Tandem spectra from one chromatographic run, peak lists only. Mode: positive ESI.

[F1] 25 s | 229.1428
83.1092 49, 129.1015 355, 141.1176 39, 147.0945 454, 193.1195 109, 196.9873 22, 211.1421 999

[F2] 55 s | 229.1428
83.0709 43, 111.0995 72, 129.1030 387, 141.0885 47, 147.0493 456, 182.9496 22, 193.1260 130, 197.1334 40, 211.0881 999, 211.7771 27

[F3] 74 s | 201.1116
111.0984 292, 129.1029 992, 147.0432 70, 153.1095 25, 155.0607 26, 165.1916 20, 169.0121 192, 173.0390 31, 183.0985 999

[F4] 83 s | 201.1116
111.0983 288, 129.0859 995, 147.0778 67, 154.9931 29, 165.1249 24, 168.9824 157, 173.0503 33, 183.1219 999

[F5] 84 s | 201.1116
111.0877 294, 129.0785 999, 147.0768 75, 155.0351 26, 157.0259 22, 165.0468 27, 168.9980 159, 173.1088 27, 183.1042 999

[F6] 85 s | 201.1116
101.0828 40, 111.0847 279, 129.0668 999, 147.0313 73, 153.1475 24, 155.0250 26, 157.0063 24, 165.0528 29, 168.9748 142, 173.0002 30, 183.0719 945

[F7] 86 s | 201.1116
111.0978 310, 129.0721 954, 147.0875 74, 153.1967 22, 155.0176 55, 157.0532 25, 165.0604 31, 169.0045 157, 173.0273 31, 183.0750 999

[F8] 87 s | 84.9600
63.0385 534, 67.0664 999, 71.0348 69, 73.0163 260

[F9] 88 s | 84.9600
56.4978 57, 57.1227 999, 58.9209 30, 67.1068 726, 68.5244 88, 71.1619 48

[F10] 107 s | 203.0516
80.9796 76, 83.0675 222, 113.0193 91, 135.0013 23, 143.0345 999, 185.0740 112, 188.1110 32

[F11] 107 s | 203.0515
81.0284 114, 83.0015 158, 113.1022 32, 143.1606 999, 157.2069 34, 159.0645 26, 160.1103 25, 185.1070 314

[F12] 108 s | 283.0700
141.0403 72, 152.9467 428, 157.1826 24, 165.0071 58, 201.0816 21, 214.8507 257, 217.0933 150, 219.0806 131, 222.9906 116, 224.9155 161, 239.0760 999, 240.1331 75, 244.9817 113, 247.0117 160, 265.1596 32

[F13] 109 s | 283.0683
141.0421 40, 152.9738 430, 165.0920 41, 214.8877 199, 217.1289 168, 219.1740 73, 222.9435 66, 225.0184 98, 237.0933 28, 239.0875 999, 240.1733 50, 244.9405 55, 247.0625 72, 253.2994 22, 265.1668 30

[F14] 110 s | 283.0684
141.0398 38, 152.9838 385, 157.1409 34, 165.0157 38, 201.1395 20, 214.9194 194, 217.0775 134, 219.2462 128, 223.0683 84, 224.9146 114, 239.1175 999, 240.2123 75, 244.8879 74, 247.0063 101, 265.2303 23

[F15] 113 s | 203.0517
88.1099 184, 113.0401 245, 143.0943 999, 146.1665 39, 159.0531 125, 173.0232 108, 174.9341 97, 185.1652 378

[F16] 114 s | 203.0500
81.1004 29, 88.0564 725, 113.1197 46, 116.1385 725, 121.1250 36, 132.0563 107, 143.0891 999, 158.1735 753, 172.1491 127, 174.9375 47, 185.0895 754, 188.0699 117

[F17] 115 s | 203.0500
83.0543 61, 88.1197 393, 113.1336 24, 114.1224 32, 115.1545 200, 116.1529 623, 133.1536 437, 143.1191 445, 146.1714 21, 159.0855 26, 172.2019 999, 185.1641 221, 186.2162 74

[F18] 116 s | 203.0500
88.0784 417, 115.1539 283, 126.1680 29, 133.0326 607, 142.9241 137, 158.0770 545, 160.0915 35, 172.0521 999, 175.1794 24, 185.1142 131

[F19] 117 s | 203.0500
70.0798 53, 88.0687 233, 115.0707 200, 116.0664 381, 132.0639 22, 133.0969 316, 143.0494 105, 158.1954 355, 159.1670 21, 172.0719 999, 175.0627 29, 185.0149 232

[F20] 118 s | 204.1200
60.0772 149, 85.0191 999, 144.1052 57, 145.0229 838

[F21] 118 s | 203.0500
72.0387 29, 83.0385 32, 88.0920 303, 112.0892 30, 115.1524 175, 116.0621 465, 126.1418 155, 132.1056 24, 133.0903 402, 143.0817 207, 158.1451 590, 172.0416 999, 172.8808 27, 185.1001 383

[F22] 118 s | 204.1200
60.0858 160, 85.0641 999, 144.1140 56, 145.0581 835

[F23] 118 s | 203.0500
83.0721 40, 100.1212 339, 115.1138 147, 130.1228 55, 133.1296 256, 143.0659 215, 158.1564 336, 159.0274 38, 172.0728 999, 175.1352 29, 185.0937 371, 186.1429 55

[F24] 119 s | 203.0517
72.1006 32, 84.0726 21, 88.0921 231, 100.1131 409, 115.0947 392, 116.1289 489, 126.1446 79, 133.1176 610, 143.1838 419, 144.0611 32, 146.1306 32, 158.2064 502, 171.0243 24, 172.0785 999, 185.1253 526, 186.1509 74

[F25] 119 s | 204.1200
60.0856 147, 84.9973 999, 144.0913 62, 145.0446 906

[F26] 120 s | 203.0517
83.1111 35, 102.1262 33, 113.1092 118, 116.1564 407, 118.0133 30, 126.1434 95, 135.0732 22, 143.0391 890, 144.1755 39, 160.1088 39, 172.1893 999, 175.0602 25, 185.1129 541, 186.1977 54

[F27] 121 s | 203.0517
82.9672 72, 113.0591 66, 115.1445 312, 116.1150 187, 125.0514 203, 125.9686 88, 130.9074 62, 132.0747 39, 142.9661 866, 146.1584 119, 172.1741 999, 175.0515 76, 185.0952 539, 186.2289 37

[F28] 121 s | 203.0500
72.0442 44, 100.1315 370, 111.0892 39, 113.0422 137, 116.1426 470, 125.0945 55, 126.1373 55, 133.1470 403, 143.0650 692, 144.1861 35, 145.0767 21, 157.0219 21, 172.1825 999, 185.0112 731, 188.2136 45

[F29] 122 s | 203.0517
70.0572 89, 83.0344 29, 88.1139 251, 112.9904 43, 114.0543 31, 116.0227 275, 126.1184 40, 129.0980 39, 133.0898 273, 135.0140 71, 143.0140 999, 158.1963 662, 160.1762 20, 172.0568 478, 173.0860 53, 175.1684 36, 185.0916 599, 186.0573 94

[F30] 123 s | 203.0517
83.0463 99, 91.0076 31, 113.1369 122, 115.1259 157, 116.0815 330, 135.0413 25, 139.0231 28, 143.0346 758, 146.1652 25, 150.1504 22, 159.1193 26, 172.1584 508, 175.1517 57, 185.0126 999

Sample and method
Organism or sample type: Homo sapiens
Mass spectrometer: LTQ Orbitrap Velos (Thermo Scientific)
Preparation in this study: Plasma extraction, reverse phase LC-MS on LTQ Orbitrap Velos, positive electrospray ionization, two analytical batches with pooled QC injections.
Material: maternal plasma
Data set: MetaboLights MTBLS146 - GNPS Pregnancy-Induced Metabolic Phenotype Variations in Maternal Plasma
